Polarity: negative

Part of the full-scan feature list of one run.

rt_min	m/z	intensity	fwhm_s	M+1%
3.43	543.971	1.7e1	5	-
3.44	517.024	4.4e1	3	-
3.44	484.043	1.8e1	4	-
3.44	210.906	1.4e1	5	-
3.45	531.047	6.1e1	2	-
3.45	208.043	5.8e1	3	-
3.45	769.208	2.8e1	3	-
3.46	500.101	1.0e1	3	-
3.47	206.974	1.1e1	7	-
3.48	422.027	6.1e0	6	-
3.49	102.951	2.5e1	23	-
3.49	162.988	9.1e0	9	-
3.51	134.995	1.1e1	4	-
3.53	461.169	6.1e0	3	-
3.53	1216.918	1.9e1	6	-
3.54	385.126	5.3e1	5	-
3.54	487.007	1.6e1	3	-
3.54	636.153	1.0e1	3	-
3.56	455.099	5.6e1	5	-
3.56	483.209	1.4e1	5	-
3.56	1217.430	8.7e0	4	-
3.56	499.034	7.1e0	4	-
3.58	323.139	4.5e1	4	-
3.58	680.230	1.8e1	4	-
3.59	901.285	1.8e1	4	-
3.59	135.048	1.5e1	5	-
3.59	456.109	1.3e1	3	-
3.59	1063.380	6.1e0	2	-
3.59	784.158	4.8e1	11	-
3.59	111.012	9.1e0	3	-
3.59	162.897	6.1e0	4	-
3.59	117.927	5.2e0	5	-
3.60	609.154	6.7e1	4	27
3.60	337.113	5.0e1	3	-
3.61	1377.510	1.3e1	3	-
3.64	190.928	7.1e0	4	-
3.64	1133.327	9.1e0	4	-
3.65	448.059	1.8e1	5	-
3.65	103.926	1.5e1	3	-
3.66	217.865	7.1e0	5	-
